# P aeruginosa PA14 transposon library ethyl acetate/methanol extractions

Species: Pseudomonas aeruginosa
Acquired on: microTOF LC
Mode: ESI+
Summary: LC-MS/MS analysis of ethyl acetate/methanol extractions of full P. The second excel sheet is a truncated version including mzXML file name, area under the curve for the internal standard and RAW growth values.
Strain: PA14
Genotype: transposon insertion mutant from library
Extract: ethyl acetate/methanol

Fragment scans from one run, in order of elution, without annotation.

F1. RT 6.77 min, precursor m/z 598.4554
BEGIN PEAKS
87.0516 / 174
210.1248 / 373
271.1906 / 243
301.2127 / 183
497.2689 / 122
498.2672 / 191
537.3687 / 252
596.2897 / 999
END PEAKS

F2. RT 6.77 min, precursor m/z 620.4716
BEGIN PEAKS
240.9631 / 999
242.9689 / 628
243.9674 / 166
310.3300 / 220
409.1484 / 348
410.1631 / 356
577.3388 / 424
578.3501 / 257
579.3311 / 484
580.3290 / 121
582.3500 / 235
END PEAKS

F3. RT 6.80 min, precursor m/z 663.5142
BEGIN PEAKS
242.9924 / 25
251.0496 / 44
307.1017 / 60
327.0717 / 77
346.7207 / 53
364.2053 / 39
383.1407 / 225
384.1398 / 53
401.7414 / 28
439.2040 / 814
440.2043 / 136
473.3064 / 34
495.2675 / 999
496.2717 / 253
497.2674 / 61
551.3307 / 825
552.3325 / 332
553.1537 / 29
553.3318 / 53
607.3921 / 393
608.3893 / 136
609.4000 / 32
END PEAKS

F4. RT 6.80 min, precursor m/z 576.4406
BEGIN PEAKS
133.0977 / 469
140.0848 / 510
186.9445 / 449
203.1155 / 387
244.0269 / 510
259.1812 / 856
281.3076 / 408
333.1823 / 591
347.1923 / 510
348.1702 / 428
403.2504 / 754
409.1534 / 387
446.1931 / 999
487.1911 / 428
533.3270 / 489
538.2925 / 408
574.2698 / 408
END PEAKS

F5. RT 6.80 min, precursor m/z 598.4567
BEGIN PEAKS
137.9954 / 130
166.0951 / 152
221.1405 / 136
286.1822 / 136
318.0350 / 147
347.1718 / 152
370.0432 / 114
377.2140 / 141
378.2175 / 152
392.1911 / 174
497.2927 / 163
498.8532 / 109
517.3298 / 141
537.3976 / 255
538.3881 / 103
596.2999 / 999
END PEAKS

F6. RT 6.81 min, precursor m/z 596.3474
BEGIN PEAKS
87.0456 / 422
159.0733 / 599
231.9523 / 533
289.1661 / 599
382.3318 / 621
421.2258 / 866
459.2945 / 599
497.2941 / 555
583.5496 / 999
END PEAKS

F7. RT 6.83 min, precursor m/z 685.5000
BEGIN PEAKS
173.0923 / 559
317.1488 / 617
347.2904 / 588
364.1686 / 999
368.3528 / 764
385.1536 / 676
441.3319 / 706
473.1120 / 794
496.2755 / 764
497.2881 / 559
500.1778 / 882
532.3702 / 853
552.3353 / 794
608.3989 / 588
682.6880 / 706
683.4438 / 500
END PEAKS

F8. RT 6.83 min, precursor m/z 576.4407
BEGIN PEAKS
89.0129 / 400
240.9596 / 500
242.9765 / 360
260.1775 / 480
305.0631 / 460
333.1937 / 380
347.1835 / 380
353.9744 / 580
389.1294 / 500
404.2363 / 400
417.2058 / 380
446.2034 / 620
486.2345 / 400
487.2048 / 400
489.2188 / 500
498.4971 / 740
537.3148 / 999
543.2757 / 699
545.2648 / 420
574.4224 / 280
END PEAKS

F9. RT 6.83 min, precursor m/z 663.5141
BEGIN PEAKS
148.1259 / 29
251.0567 / 37
252.0475 / 27
275.7755 / 26
307.1068 / 40
327.0713 / 26
328.0914 / 30
383.1405 / 331
384.1488 / 30
439.2073 / 611
440.2089 / 180
441.2061 / 48
495.2667 / 999
496.2735 / 210
497.2832 / 29
551.3288 / 664
552.3314 / 354
553.3472 / 45
590.4370 / 25
596.2906 / 38
607.3916 / 297
608.4077 / 49
END PEAKS

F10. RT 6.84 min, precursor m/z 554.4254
BEGIN PEAKS
86.0080 / 415
171.1272 / 999
177.1156 / 547
211.0865 / 660
212.0971 / 358
500.9479 / 584
515.3452 / 490
551.3716 / 509
551.6315 / 377
552.3910 / 660
END PEAKS

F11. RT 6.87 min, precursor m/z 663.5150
BEGIN PEAKS
147.1186 / 35
251.0491 / 34
307.1099 / 54
327.0785 / 127
328.0932 / 20
363.1743 / 23
383.1388 / 407
384.1451 / 68
439.2040 / 792
440.2033 / 144
441.2152 / 44
495.2646 / 999
496.2682 / 402
497.2700 / 94
551.3270 / 685
552.3312 / 322
553.3339 / 56
607.3853 / 348
608.3918 / 149
609.4034 / 42
END PEAKS

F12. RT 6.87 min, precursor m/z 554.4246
BEGIN PEAKS
125.0742 / 736
159.0647 / 894
211.0920 / 710
259.1803 / 500
271.1683 / 999
298.3637 / 710
303.1836 / 684
333.2508 / 605
455.3669 / 500
551.3304 / 631
552.3936 / 841
END PEAKS

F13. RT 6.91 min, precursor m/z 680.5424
BEGIN PEAKS
221.9456 / 41
307.1133 / 41
383.1374 / 236
439.2048 / 309
440.2146 / 69
495.2587 / 999
496.2727 / 157
497.2730 / 77
514.3008 / 41
551.3267 / 479
552.3363 / 234
585.7190 / 64
607.3855 / 574
608.3962 / 239
609.3795 / 86
643.2791 / 195
663.4480 / 230
664.4587 / 73
665.4568 / 77
678.4770 / 60
END PEAKS

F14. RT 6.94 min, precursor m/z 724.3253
BEGIN PEAKS
667.1952 / 24
683.2357 / 159
684.2301 / 61
685.2316 / 70
685.4355 / 999
686.4394 / 209
END PEAKS

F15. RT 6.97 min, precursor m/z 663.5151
BEGIN PEAKS
215.1534 / 27
223.0639 / 35
241.0591 / 26
260.1678 / 29
307.1143 / 25
327.0838 / 69
378.0818 / 27
383.1411 / 344
384.1517 / 54
408.3102 / 31
439.2067 / 542
440.2141 / 90
495.2676 / 999
496.2702 / 294
509.1936 / 35
551.3309 / 807
552.3326 / 210
553.3395 / 51
554.3459 / 32
607.3959 / 177
608.4026 / 100
609.3928 / 25
END PEAKS

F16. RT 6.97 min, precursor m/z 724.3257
BEGIN PEAKS
357.9198 / 25
667.2003 / 41
683.2355 / 239
684.2448 / 50
685.2310 / 53
685.4397 / 999
686.2343 / 36
686.4394 / 264
687.4498 / 25
END PEAKS

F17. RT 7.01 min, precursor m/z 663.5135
BEGIN PEAKS
147.1276 / 52
152.0624 / 49
251.0477 / 38
307.1428 / 37
327.0851 / 194
328.0875 / 41
364.1706 / 36
383.1467 / 387
439.2083 / 573
440.2094 / 114
441.2235 / 74
495.2710 / 913
496.2716 / 368
497.2817 / 49
500.1235 / 37
538.4351 / 40
551.3289 / 999
552.3347 / 297
553.3400 / 92
607.3977 / 246
608.4130 / 104
609.4009 / 53
END PEAKS

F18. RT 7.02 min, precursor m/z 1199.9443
BEGIN PEAKS
537.4004 / 999
538.4023 / 275
539.3991 / 57
577.3380 / 25
685.4380 / 120
686.4425 / 53
END PEAKS

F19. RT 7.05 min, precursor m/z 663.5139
BEGIN PEAKS
204.1143 / 83
252.0799 / 127
275.1747 / 92
311.2984 / 68
327.0760 / 86
328.0849 / 71
383.1469 / 692
384.1496 / 71
439.2032 / 727
440.2200 / 171
441.2150 / 103
495.2740 / 999
496.2686 / 446
497.2710 / 77
498.5153 / 142
551.3288 / 810
552.3404 / 204
553.3439 / 92
582.3074 / 92
607.3964 / 520
608.4108 / 157
661.4797 / 98
END PEAKS

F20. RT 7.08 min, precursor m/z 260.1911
BEGIN PEAKS
137.0616 / 136
146.0622 / 130
147.0618 / 152
159.0740 / 185
175.0668 / 999
176.0619 / 217
186.0578 / 234
187.0587 / 157
188.0757 / 326
215.1259 / 179
232.1864 / 109
246.1435 / 136
258.1469 / 380
END PEAKS

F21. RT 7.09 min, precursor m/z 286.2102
BEGIN PEAKS
147.0679 / 240
162.0543 / 163
172.0799 / 131
174.0589 / 172
175.0668 / 999
176.1254 / 122
177.0656 / 90
185.0797 / 158
186.0596 / 357
188.0760 / 325
189.0779 / 95
200.0691 / 154
201.0956 / 217
202.0912 / 158
212.1167 / 86
227.1248 / 176
241.1488 / 104
270.2057 / 126
271.1285 / 154
272.2212 / 90
276.7622 / 95
284.2243 / 131
END PEAKS

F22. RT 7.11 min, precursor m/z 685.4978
BEGIN PEAKS
129.9976 / 999
133.0825 / 881
166.0863 / 793
173.0750 / 881
249.1206 / 558
252.9786 / 793
439.2040 / 558
440.2288 / 881
497.3008 / 617
552.3186 / 823
660.5020 / 706
682.4361 / 823
END PEAKS

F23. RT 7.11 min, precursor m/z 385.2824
BEGIN PEAKS
102.0135 / 213
118.9779 / 81
160.9966 / 499
161.9980 / 30
162.9919 / 21
231.1018 / 36
273.1220 / 999
274.1238 / 173
275.1162 / 101
END PEAKS

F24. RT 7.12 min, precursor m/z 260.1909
BEGIN PEAKS
146.0613 / 159
147.0674 / 298
158.0614 / 139
159.0647 / 536
160.0711 / 159
172.0785 / 139
174.0874 / 298
175.0654 / 999
176.0645 / 132
184.0875 / 205
186.0910 / 185
188.0761 / 311
202.0895 / 179
216.1069 / 139
242.1575 / 165
245.1424 / 231
248.1255 / 139
258.1563 / 298
END PEAKS

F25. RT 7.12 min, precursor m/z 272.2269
BEGIN PEAKS
154.0641 / 159
159.0712 / 437
160.0757 / 233
162.0611 / 114
168.0802 / 199
172.0743 / 244
173.0918 / 125
184.0764 / 465
185.0834 / 153
186.0961 / 352
188.0785 / 295
189.0852 / 165
198.0953 / 216
257.1422 / 131
270.1846 / 999
END PEAKS

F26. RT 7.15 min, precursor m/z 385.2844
BEGIN PEAKS
102.0144 / 197
118.9770 / 104
160.9974 / 573
162.0007 / 35
162.9930 / 33
231.1010 / 34
273.1240 / 999
274.1241 / 168
275.1183 / 83
END PEAKS

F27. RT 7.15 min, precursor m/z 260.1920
BEGIN PEAKS
130.0701 / 51
133.0530 / 68
146.0689 / 175
147.0680 / 136
158.0773 / 66
159.0682 / 245
162.0566 / 73
172.0700 / 46
175.0671 / 999
176.0680 / 126
186.0637 / 73
188.0702 / 416
189.0762 / 153
200.1098 / 83
202.0894 / 58
258.1887 / 148
END PEAKS

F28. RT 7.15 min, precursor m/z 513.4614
BEGIN PEAKS
79.0550 / 930
293.2111 / 689
313.2884 / 895
376.2101 / 723
428.3575 / 861
469.3050 / 723
483.2293 / 999
494.1638 / 689
510.3485 / 999
END PEAKS

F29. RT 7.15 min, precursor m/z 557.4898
BEGIN PEAKS
135.0011 / 422
160.9998 / 394
204.0787 / 295
226.1248 / 295
228.1421 / 408
260.1661 / 436
270.1878 / 380
273.2082 / 366
274.1784 / 295
302.0522 / 493
311.3059 / 436
317.1929 / 493
320.2085 / 465
446.2718 / 310
542.4308 / 310
554.3758 / 366
554.5141 / 253
555.3861 / 999
END PEAKS

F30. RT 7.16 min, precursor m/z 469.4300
BEGIN PEAKS
116.0611 / 619
172.1183 / 919
200.8589 / 440
256.1820 / 580
286.0407 / 879
357.7125 / 540
368.3476 / 719
428.3838 / 679
451.3763 / 380
452.4197 / 659
461.1111 / 999
467.4062 / 400
467.7941 / 280
END PEAKS

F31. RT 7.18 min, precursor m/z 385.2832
BEGIN PEAKS
102.0149 / 164
118.9745 / 60
120.9670 / 37
126.0386 / 41
160.9975 / 536
162.0037 / 81
162.9959 / 55
214.1533 / 33
232.1072 / 24
260.1565 / 27
271.9145 / 24
273.1236 / 999
274.1248 / 65
275.1221 / 51
287.1854 / 33
325.3512 / 33
382.1815 / 31
383.3662 / 26
END PEAKS

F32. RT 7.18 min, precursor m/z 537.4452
BEGIN PEAKS
123.1217 / 85
202.0899 / 99
204.0701 / 108
223.1337 / 198
260.1771 / 153
270.2209 / 153
279.1612 / 108
282.2807 / 162
286.1816 / 198
294.1403 / 122
313.2594 / 108
367.1177 / 148
496.3497 / 99
534.4305 / 85
535.3958 / 999
END PEAKS

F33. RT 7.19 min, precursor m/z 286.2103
BEGIN PEAKS
104.0498 / 84
117.0730 / 161
129.0620 / 69
158.0616 / 97
159.0691 / 304
172.0818 / 89
173.0868 / 89
175.0648 / 616
176.0690 / 299
184.0778 / 166
186.0548 / 999
187.0513 / 79
188.0737 / 314
189.0855 / 84
199.0978 / 69
200.0816 / 82
201.0822 / 69
202.0808 / 189
203.0879 / 133
210.1241 / 79
240.1433 / 72
284.1959 / 89
END PEAKS

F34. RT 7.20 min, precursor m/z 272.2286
BEGIN PEAKS
121.0932 / 110
144.0502 / 137
146.0693 / 119
147.0838 / 93
159.0723 / 614
160.0634 / 84
161.0811 / 84
168.0826 / 137
170.0530 / 115
172.0831 / 248
173.0837 / 128
174.0914 / 115
184.0772 / 628
185.0869 / 438
186.0937 / 309
198.0956 / 115
214.1347 / 155
257.0609 / 124
258.1863 / 88
270.0154 / 84
270.1900 / 999
270.3192 / 137
END PEAKS

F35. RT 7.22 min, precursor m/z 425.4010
BEGIN PEAKS
156.1373 / 79
193.8761 / 101
231.9534 / 52
257.2261 / 74
337.2919 / 70
353.2571 / 50
357.1856 / 52
365.2757 / 74
391.2719 / 59
407.2924 / 201
422.3142 / 57
423.3296 / 999
END PEAKS

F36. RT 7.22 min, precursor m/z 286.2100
BEGIN PEAKS
86.1030 / 83
104.0505 / 88
132.0855 / 91
146.0658 / 302
159.0712 / 251
162.0625 / 65
172.0883 / 276
174.0620 / 65
175.0681 / 723
176.0804 / 80
184.0804 / 128
185.0850 / 68
186.0592 / 999
187.0674 / 63
188.0698 / 546
189.0780 / 125
196.0745 / 65
198.0879 / 85
200.0908 / 74
202.0983 / 94
266.1452 / 65
284.3484 / 88
END PEAKS

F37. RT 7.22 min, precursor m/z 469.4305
BEGIN PEAKS
116.0584 / 317
129.9986 / 346
172.1194 / 999
173.1268 / 198
248.9617 / 544
252.0994 / 267
297.2332 / 247
299.2256 / 386
311.3224 / 317
312.2993 / 247
368.3425 / 218
421.3547 / 237
467.3701 / 257
END PEAKS

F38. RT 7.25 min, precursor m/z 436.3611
BEGIN PEAKS
232.1096 / 83
265.2111 / 149
274.1503 / 86
324.1944 / 79
335.1310 / 96
350.2219 / 63
351.2220 / 261
364.2129 / 116
371.1630 / 66
380.2616 / 999
381.2597 / 109
405.3172 / 83
406.2823 / 235
407.2959 / 159
420.2880 / 258
421.2997 / 169
422.3073 / 109
END PEAKS

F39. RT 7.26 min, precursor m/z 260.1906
BEGIN PEAKS
120.0796 / 125
146.0666 / 168
147.0704 / 259
148.0729 / 168
159.0766 / 250
160.0731 / 101
175.0657 / 999
176.0752 / 149
186.0853 / 317
188.0725 / 293
189.0874 / 168
190.0894 / 154
200.0853 / 101
201.1055 / 130
215.1174 / 120
242.1506 / 125
258.1702 / 135
END PEAKS

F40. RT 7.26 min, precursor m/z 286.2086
BEGIN PEAKS
93.0638 / 61
130.0791 / 83
146.0661 / 288
147.0713 / 230
158.0633 / 70
162.0702 / 98
171.0870 / 64
172.0864 / 119
173.0855 / 67
174.0680 / 89
175.0692 / 760
176.0753 / 138
184.1038 / 64
186.0608 / 999
188.0753 / 273
201.0811 / 193
202.0887 / 101
203.0991 / 119
210.0894 / 107
214.1284 / 67
257.1147 / 70
284.3329 / 64
END PEAKS

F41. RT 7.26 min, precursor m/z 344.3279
BEGIN PEAKS
146.0631 / 97
172.1224 / 139
174.1017 / 97
191.1793 / 106
229.2054 / 111
244.1732 / 130
258.1849 / 106
284.2147 / 97
297.3113 / 106
301.2370 / 194
314.2445 / 111
315.2474 / 111
327.2775 / 102
328.2658 / 999
329.2814 / 638
330.2800 / 190
342.2556 / 157
END PEAKS

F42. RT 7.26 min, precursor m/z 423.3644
BEGIN PEAKS
159.1148 / 575
184.8949 / 757
283.1947 / 575
336.1703 / 666
393.2681 / 757
407.2904 / 999
414.8563 / 817
END PEAKS

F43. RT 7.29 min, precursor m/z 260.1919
BEGIN PEAKS
130.0779 / 69
146.0658 / 131
147.0678 / 151
159.0732 / 195
162.0535 / 143
163.0612 / 64
172.0777 / 79
175.0672 / 999
175.2054 / 40
176.1160 / 57
177.0816 / 74
186.0691 / 180
188.0714 / 230
189.0857 / 57
190.0862 / 82
214.1163 / 91
230.1693 / 59
258.1515 / 104
258.2890 / 49
END PEAKS

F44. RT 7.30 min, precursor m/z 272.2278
BEGIN PEAKS
132.0481 / 125
159.0728 / 999
160.0713 / 174
161.0813 / 81
168.0889 / 93
172.0811 / 279
173.0890 / 202
175.0634 / 190
184.0807 / 668
185.0829 / 360
188.0743 / 129
198.0958 / 101
200.1015 / 85
205.9413 / 121
270.1910 / 805
END PEAKS

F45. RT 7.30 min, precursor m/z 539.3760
BEGIN PEAKS
187.0315 / 60
235.0495 / 50
253.0604 / 97
260.1724 / 62
286.1820 / 47
299.1909 / 52
365.1788 / 70
441.2181 / 130
442.2293 / 172
495.5349 / 40
497.2822 / 999
498.2817 / 220
499.2898 / 40
500.2347 / 90
535.4779 / 67
537.3925 / 190
537.5449 / 55
END PEAKS

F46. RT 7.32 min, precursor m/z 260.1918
BEGIN PEAKS
147.0711 / 267
159.0692 / 145
159.1931 / 88
161.0482 / 114
173.0915 / 105
175.0657 / 999
176.0681 / 92
186.0577 / 202
188.0738 / 123
189.0761 / 114
201.0757 / 158
204.1059 / 88
207.9394 / 193
218.1637 / 92
242.1572 / 92
258.1488 / 342
END PEAKS

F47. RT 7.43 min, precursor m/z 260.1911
BEGIN PEAKS
146.0692 / 102
147.0675 / 215
159.0707 / 473
162.0613 / 172
175.0676 / 999
176.0375 / 177
184.0704 / 150
186.0627 / 177
188.0592 / 118
190.0859 / 134
258.1646 / 118
258.2783 / 107
END PEAKS

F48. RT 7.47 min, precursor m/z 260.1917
BEGIN PEAKS
145.0465 / 123
147.0647 / 161
148.0714 / 247
158.0616 / 381
159.0649 / 247
175.0666 / 999
176.0995 / 134
177.0475 / 113
186.0585 / 494
188.0701 / 322
227.1425 / 150
END PEAKS

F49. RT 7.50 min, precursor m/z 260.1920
BEGIN PEAKS
133.0608 / 165
146.0651 / 527
147.0765 / 189
159.0811 / 165
161.0569 / 165
162.0678 / 173
163.0612 / 268
172.0790 / 236
174.0579 / 165
175.0690 / 999
176.0619 / 409
186.0912 / 464
187.0663 / 157
188.0753 / 606
199.1018 / 315
200.1042 / 228
256.1115 / 228
258.1660 / 173
END PEAKS

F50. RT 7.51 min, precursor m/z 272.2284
BEGIN PEAKS
92.0634 / 183
130.0633 / 150
145.0620 / 333
159.0712 / 686
168.0723 / 202
172.0795 / 751
173.0922 / 183
175.0751 / 157
184.0787 / 450
185.0818 / 261
186.0921 / 287
187.0925 / 261
198.0957 / 131
211.2253 / 268
227.1715 / 124
270.1879 / 999
END PEAKS

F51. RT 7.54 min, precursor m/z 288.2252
BEGIN PEAKS
144.0883 / 233
147.0723 / 211
163.0690 / 284
172.0870 / 153
173.0703 / 102
174.0629 / 241
175.0659 / 999
176.0595 / 270
186.0583 / 860
187.0573 / 488
188.0827 / 241
189.0765 / 241
201.0841 / 197
226.1251 / 211
260.1254 / 168
286.1896 / 977
END PEAKS

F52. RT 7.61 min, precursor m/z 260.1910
BEGIN PEAKS
146.0680 / 240
159.0905 / 91
172.0720 / 91
175.0669 / 999
176.0835 / 125
186.0929 / 110
188.0750 / 158
189.0817 / 168
203.0897 / 115
226.0795 / 101
258.1792 / 115
END PEAKS

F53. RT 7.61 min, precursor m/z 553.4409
BEGIN PEAKS
254.7383 / 63
263.2039 / 69
272.2114 / 49
298.3229 / 45
312.1854 / 47
313.1873 / 999
314.1871 / 130
330.2590 / 47
385.2316 / 71
505.5275 / 67
511.4206 / 57
551.4016 / 124
551.6328 / 97
END PEAKS

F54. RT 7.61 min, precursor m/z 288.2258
BEGIN PEAKS
146.0552 / 219
147.0815 / 101
159.0737 / 283
160.0809 / 101
162.0629 / 128
175.0681 / 999
176.0751 / 133
179.0649 / 123
186.0609 / 646
188.0742 / 352
200.1121 / 123
202.0826 / 166
258.1271 / 112
266.0314 / 112
286.1886 / 748
END PEAKS

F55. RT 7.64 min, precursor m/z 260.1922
BEGIN PEAKS
146.1103 / 211
147.0756 / 167
158.0564 / 205
159.0677 / 161
175.0716 / 999
176.0713 / 440
177.0590 / 136
186.0960 / 124
188.0686 / 174
189.1063 / 118
200.0687 / 198
258.2010 / 155
END PEAKS

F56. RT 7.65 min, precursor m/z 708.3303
BEGIN PEAKS
271.2154 / 69
301.0328 / 79
333.0677 / 126
335.0429 / 104
383.0911 / 116
407.0157 / 66
417.1266 / 57
433.1344 / 94
434.1241 / 66
435.1243 / 57
463.0723 / 66
479.0924 / 59
546.6064 / 62
629.1956 / 62
638.0846 / 61
651.2065 / 152
653.2169 / 86
667.2540 / 999
668.2563 / 467
669.2447 / 413
670.2470 / 115
671.2388 / 69
END PEAKS

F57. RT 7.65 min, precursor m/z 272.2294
BEGIN PEAKS
159.0743 / 662
160.0775 / 287
168.0784 / 162
169.0848 / 250
172.0734 / 262
173.0867 / 287
175.0714 / 387
184.0837 / 999
185.0831 / 574
188.0733 / 512
198.0900 / 562
270.1904 / 949
270.3239 / 425
END PEAKS

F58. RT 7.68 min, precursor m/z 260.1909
BEGIN PEAKS
147.0685 / 226
159.0734 / 286
173.1116 / 102
174.0605 / 248
175.0679 / 999
176.0784 / 209
184.0821 / 162
186.0667 / 162
188.0738 / 235
189.0770 / 141
190.0802 / 81
198.0987 / 81
215.1373 / 102
258.1934 / 201
END PEAKS

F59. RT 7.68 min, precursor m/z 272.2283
BEGIN PEAKS
131.0704 / 184
135.0702 / 202
159.0714 / 999
172.0802 / 630
173.1032 / 149
175.0735 / 291
184.0796 / 862
185.0867 / 357
186.1023 / 161
270.1912 / 327
END PEAKS

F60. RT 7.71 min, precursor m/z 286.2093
BEGIN PEAKS
103.0583 / 216
118.0970 / 173
146.0658 / 237
147.0738 / 201
158.0951 / 187
159.0663 / 180
160.0809 / 208
175.0656 / 711
176.0666 / 137
183.0703 / 252
184.0722 / 137
186.0618 / 999
187.0620 / 252
188.0703 / 517
190.0877 / 230
199.0764 / 187
201.0690 / 244
202.0860 / 302
212.1080 / 273
214.0508 / 216
233.0522 / 252
284.2035 / 137
END PEAKS

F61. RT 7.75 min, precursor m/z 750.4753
BEGIN PEAKS
353.0772 / 45
373.8310 / 62
431.1494 / 70
441.3073 / 40
442.2719 / 42
588.5052 / 51
615.4876 / 34
616.5416 / 72
655.2985 / 45
667.3232 / 45
670.6039 / 45
678.3845 / 60
693.3677 / 168
694.3541 / 34
695.3571 / 53
696.3652 / 55
709.3790 / 999
710.3815 / 417
711.3790 / 406
712.3912 / 140
END PEAKS

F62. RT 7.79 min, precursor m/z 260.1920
BEGIN PEAKS
146.0575 / 110
147.0721 / 375
159.0655 / 450
162.0701 / 115
172.0794 / 110
175.0657 / 999
184.0625 / 160
186.0837 / 120
188.0736 / 225
189.0686 / 125
200.0749 / 120
242.1687 / 135
258.1564 / 145
END PEAKS

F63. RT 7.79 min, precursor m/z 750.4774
BEGIN PEAKS
148.1262 / 28
178.0248 / 48
227.0569 / 31
254.0659 / 27
286.1826 / 32
401.1976 / 31
447.1097 / 41
465.2018 / 49
583.2426 / 27
631.4273 / 76
653.3334 / 35
655.3389 / 32
680.4263 / 39
693.3585 / 113
694.3442 / 37
695.3547 / 27
709.3792 / 999
710.3933 / 251
711.3846 / 241
712.0610 / 28
712.3769 / 84
718.8126 / 26
END PEAKS
